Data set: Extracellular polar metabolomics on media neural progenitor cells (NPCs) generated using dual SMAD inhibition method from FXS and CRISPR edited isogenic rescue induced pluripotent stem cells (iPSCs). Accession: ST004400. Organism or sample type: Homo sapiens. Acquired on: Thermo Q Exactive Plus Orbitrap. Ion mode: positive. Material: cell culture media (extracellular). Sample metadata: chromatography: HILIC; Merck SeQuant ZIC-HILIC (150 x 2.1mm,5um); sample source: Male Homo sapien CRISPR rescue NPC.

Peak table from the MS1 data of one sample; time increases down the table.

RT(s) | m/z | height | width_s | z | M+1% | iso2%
385 | 203.223 | 6.8e4 | 14 | - | - | -
385 | 122.086 | 6.5e4 | 19 | - | - | -
387 | 194.085 | 5.1e5 | 24 | - | - | -
387 | 298.161 | 3.8e5 | 14 | 1 | 23 | -
387 | 162.050 | 3.0e5 | 17 | - | - | -
387 | 332.331 | 2.6e5 | 11 | - | - | -
387 | 130.123 | 2.2e5 | 101 | - | - | -
387 | 79.042 | 1.9e5 | 43 | - | - | -
387 | 222.116 | 1.7e5 | 10 | - | - | -
387 | 314.138 | 1.6e5 | 11 | - | - | -
387 | 238.086 | 1.6e5 | 16 | - | - | -
387 | 320.143 | 1.5e5 | 13 | - | - | -
387 | 212.084 | 1.1e5 | 41 | - | - | -
387 | 291.084 | 9.4e4 | 7 | - | - | -
387 | 333.169 | 9.1e4 | 16 | - | - | -
387 | 200.058 | 8.0e4 | 11 | - | - | -
387 | 161.096 | 6.7e4 | 19 | - | - | -
387 | 153.121 | 6.6e4 | 9 | - | - | -
387 | 174.102 | 6.5e4 | 30 | - | - | -
387 | 246.181 | 6.2e4 | 11 | - | - | -
388 | 226.107 | 3.8e5 | 13 | - | - | -
388 | 222.108 | 3.7e5 | 17 | - | - | -
388 | 119.084 | 3.1e5 | 17 | - | - | -
388 | 99.092 | 2.4e5 | 91 | - | - | -
388 | 91.029 | 2.1e5 | 150 | - | - | -
388 | 156.077 | 1.5e5 | 43 | - | - | -
388 | 212.105 | 1.4e5 | 17 | - | - | -
388 | 125.082 | 1.4e5 | 96 | - | - | -
388 | 135.092 | 1.3e5 | 86 | - | - | -
388 | 188.092 | 1.2e5 | 26 | - | - | -
388 | 237.196 | 1.1e5 | 94 | - | - | -
388 | 182.190 | 1.0e5 | 34 | - | - | -
388 | 172.097 | 9.6e4 | 67 | - | - | -
388 | 103.123 | 9.4e4 | 70 | - | - | -
388 | 154.053 | 8.3e4 | 14 | - | - | -
388 | 336.120 | 7.4e4 | 11 | - | - | -
388 | 356.002 | 6.9e4 | 10 | - | - | -
388 | 155.137 | 6.9e4 | 37 | - | - | -
388 | 257.258 | 6.6e4 | 11 | - | - | -
388 | 196.116 | 5.7e4 | 11 | - | - | -
390 | 118.082 | 4.6e5 | 17 | - | - | -
390 | 223.074 | 2.1e5 | 16 | - | - | -
390 | 160.108 | 1.7e5 | 13 | - | - | -
390 | 196.097 | 1.3e5 | 17 | - | - | -
390 | 163.098 | 1.2e5 | 49 | - | - | -
390 | 206.129 | 1.1e5 | 54 | - | - | -
390 | 223.108 | 8.6e4 | 17 | - | - | -
390 | 183.080 | 8.4e4 | 19 | - | - | -
390 | 354.078 | 7.9e4 | 11 | - | - | -
390 | 225.123 | 7.0e4 | 14 | - | - | -
390 | 156.991 | 6.7e4 | 27 | - | - | -
391 | 158.129 | 3.4e5 | 70 | - | - | -
391 | 89.108 | 2.9e5 | 41 | - | - | -
391 | 118.100 | 1.7e5 | 9 | - | - | -
391 | 182.117 | 1.5e5 | 20 | - | - | -
391 | 168.149 | 1.1e5 | 47 | - | - | -
391 | 140.070 | 1.1e5 | 89 | - | - | -
391 | 215.139 | 7.7e4 | 30 | - | - | -
391 | 365.207 | 5.9e4 | 11 | - | - | -
393 | 214.099 | 1.6e5 | 40 | - | - | -
393 | 181.133 | 7.4e4 | 19 | - | - | -
394 | 172.116 | 3.4e5 | 100 | - | - | -
394 | 155.154 | 2.2e5 | 33 | - | - | -
394 | 242.284 | 1.9e5 | 36 | - | - | -
394 | 283.175 | 1.4e5 | 67 | - | - | -
394 | 131.082 | 1.2e5 | 44 | - | - | -
394 | 128.126 | 1.2e5 | 13 | - | - | -
394 | 137.107 | 9.1e4 | 34 | - | - | -
394 | 432.279 | 7.4e4 | 9 | - | - | -
394 | 166.046 | 6.6e4 | 6 | - | - | -
394 | 200.092 | 6.3e4 | 39 | - | - | -
395 | 388.253 | 1.1e5 | 47 | - | - | -
395 | 147.055 | 6.4e4 | 11 | - | - | -
395 | 82.066 | 5.9e4 | 13 | - | - | -
397 | 91.055 | 3.7e5 | 29 | - | - | -
397 | 152.082 | 1.1e5 | 96 | - | - | -
397 | 293.170 | 9.6e4 | 14 | - | - | -
397 | 106.099 | 8.3e4 | 26 | - | - | -
397 | 218.128 | 6.1e4 | 10 | - | - | -
398 | 339.373 | 2.3e5 | 61 | - | - | -
398 | 124.041 | 1.7e5 | 47 | - | - | -
398 | 209.068 | 1.4e5 | 10 | - | - | -
398 | 136.021 | 1.1e5 | 123 | - | - | -
398 | 160.097 | 1.1e5 | 101 | - | - | -
398 | 83.050 | 1.1e5 | 24 | - | - | -
400 | 116.079 | 3.5e5 | 20 | - | - | -
400 | 116.030 | 3.4e5 | 17 | - | - | -
400 | 160.034 | 2.9e5 | 13 | - | - | -
400 | 283.131 | 2.0e5 | 13 | - | - | -
400 | 220.093 | 1.9e5 | 14 | - | - | -
400 | 365.157 | 1.1e5 | 39 | - | - | -
400 | 390.148 | 1.0e5 | 6 | - | - | -
400 | 310.107 | 7.5e4 | 9 | - | - | -
401 | 368.166 | 3.6e5 | 9 | - | - | -
401 | 194.048 | 3.4e5 | 13 | - | - | -
401 | 255.155 | 2.9e5 | 24 | - | - | -
401 | 138.053 | 2.8e5 | 10 | - | - | -
401 | 136.087 | 1.7e5 | 60 | - | - | -
401 | 88.095 | 1.0e5 | 51 | - | - | -
401 | 119.060 | 8.7e4 | 44 | - | - | -
401 | 288.191 | 8.3e4 | 13 | - | - | -
403 | 251.054 | 3.1e5 | 21 | - | - | -
403 | 71.063 | 2.2e5 | 7 | - | - | -
403 | 210.112 | 1.5e5 | 16 | - | - | -
403 | 268.186 | 1.5e5 | 37 | - | - | -
403 | 209.149 | 1.1e5 | 14 | - | - | -
403 | 208.108 | 1.1e5 | 61 | - | - | -
403 | 384.143 | 9.7e4 | 6 | - | - | -
403 | 112.040 | 8.6e4 | 46 | - | - | -
403 | 222.123 | 8.5e4 | 47 | - | - | -
403 | 328.295 | 8.0e4 | 13 | - | - | -
403 | 219.019 | 7.6e4 | 7 | - | - | -
404 | 128.071 | 4.8e5 | 23 | - | - | -
404 | 98.060 | 2.9e5 | 19 | - | - | -
404 | 327.158 | 2.9e5 | 14 | - | - | -
404 | 124.041 | 2.0e5 | 11 | - | - | -
404 | 182.092 | 2.0e5 | 20 | - | - | -
404 | 126.091 | 1.8e5 | 27 | - | - | -
404 | 94.065 | 1.4e5 | 94 | - | - | -
404 | 264.191 | 1.3e5 | 59 | - | - | -
404 | 445.164 | 1.2e5 | 14 | - | - | -
404 | 405.199 | 5.8e4 | 20 | - | - | -
405 | 144.113 | 4.0e5 | 76 | - | - | -
405 | 116.110 | 3.6e5 | 14 | - | - | -
405 | 125.090 | 2.6e5 | 103 | - | - | -
405 | 140.068 | 2.4e5 | 19 | - | - | -
405 | 165.113 | 2.2e5 | 66 | - | - | -
405 | 98.097 | 2.1e5 | 100 | - | - | -
405 | 116.094 | 1.8e5 | 9 | - | - | -
405 | 162.091 | 1.3e5 | 24 | - | - | -
405 | 456.158 | 1.3e5 | 9 | - | - | -
405 | 182.165 | 1.3e5 | 91 | - | - | -
405 | 204.063 | 1.2e5 | 14 | - | - | -
405 | 450.154 | 1.2e5 | 6 | - | - | -
405 | 224.091 | 1.1e5 | 19 | - | - | -
405 | 175.119 | 1.1e5 | 51 | - | - | -
405 | 164.070 | 9.4e4 | 23 | - | - | -
405 | 150.091 | 9.3e4 | 26 | - | - | -
407 | 116.061 | 4.4e5 | 6 | - | - | -
407 | 198.089 | 3.8e5 | 13 | - | - | -
407 | 252.048 | 3.5e5 | 23 | - | - | -
407 | 116.088 | 2.5e5 | 19 | - | - | -
407 | 434.176 | 2.1e5 | 11 | - | - | -
407 | 125.107 | 2.0e5 | 77 | - | - | -
407 | 166.134 | 1.8e5 | 51 | - | - | -
407 | 225.144 | 1.7e5 | 40 | - | - | -
407 | 103.055 | 1.4e5 | 13 | - | - | -
407 | 341.185 | 1.3e5 | 11 | - | - | -
407 | 265.111 | 1.3e5 | 74 | - | - | -
407 | 137.082 | 1.3e5 | 73 | - | - | -
407 | 208.097 | 1.2e5 | 19 | - | - | -
407 | 108.068 | 1.0e5 | 14 | - | - | -
407 | 282.202 | 8.9e4 | 21 | - | - | -
407 | 358.218 | 8.6e4 | 19 | - | - | -
408 | 226.045 | 5.6e5 | 17 | - | - | -
408 | 121.065 | 5.0e5 | 17 | - | - | -
408 | 180.102 | 5.0e5 | 20 | - | - | -
408 | 198.112 | 3.0e5 | 20 | - | - | -
408 | 111.044 | 2.2e5 | 27 | - | - | -
408 | 132.149 | 1.7e5 | 77 | - | - | -
408 | 286.103 | 1.4e5 | 21 | - | - | -
408 | 118.134 | 1.3e5 | 16 | - | - | -
408 | 142.086 | 1.1e5 | 57 | - | - | -
408 | 208.133 | 1.1e5 | 90 | - | - | -
408 | 344.133 | 1.1e5 | 17 | - | - | -
408 | 252.191 | 9.5e4 | 47 | - | - | -
410 | 198.079 | 4.6e5 | 7 | - | - | -
410 | 228.101 | 3.6e5 | 21 | - | - | -
410 | 290.102 | 2.2e5 | 17 | - | - | -
410 | 210.196 | 2.0e5 | 101 | - | - | -
410 | 138.091 | 1.7e5 | 24 | - | - | -
410 | 191.186 | 1.7e5 | 33 | - | - | -
410 | 183.079 | 1.6e5 | 14 | - | - | -
410 | 280.186 | 1.5e5 | 27 | - | - | -
410 | 150.102 | 1.5e5 | 43 | - | - | -
410 | 143.154 | 1.5e5 | 46 | - | - | -
410 | 191.081 | 1.4e5 | 9 | - | - | -
410 | 222.112 | 1.4e5 | 59 | - | - | -
410 | 185.128 | 1.4e5 | 34 | - | - | -
410 | 274.107 | 1.4e5 | 11 | - | - | -
410 | 223.107 | 1.3e5 | 16 | - | - | -
410 | 216.123 | 1.3e5 | 20 | - | - | -
410 | 206.081 | 1.2e5 | 16 | - | - | -
410 | 178.086 | 1.2e5 | 30 | - | - | -
410 | 189.160 | 1.1e5 | 74 | - | - | -
410 | 204.179 | 1.0e5 | 43 | - | - | -
410 | 179.081 | 9.6e4 | 26 | - | - | -
410 | 108.081 | 8.7e4 | 10 | - | - | -
410 | 94.045 | 8.5e4 | 13 | - | - | -
410 | 273.121 | 8.1e4 | 29 | - | - | -
410 | 222.116 | 7.9e4 | 9 | - | - | -
410 | 175.086 | 7.1e4 | 21 | - | - | -
410 | 245.149 | 6.8e4 | 13 | - | - | -
411 | 342.216 | 4.6e5 | 7 | - | - | -
411 | 360.179 | 4.4e5 | 10 | - | - | -
411 | 223.165 | 2.2e5 | 40 | - | - | -
411 | 230.140 | 1.9e5 | 97 | - | - | -
411 | 500.187 | 1.7e5 | 9 | - | - | -
411 | 182.092 | 1.6e5 | 7 | - | - | -
411 | 193.154 | 1.6e5 | 83 | - | - | -
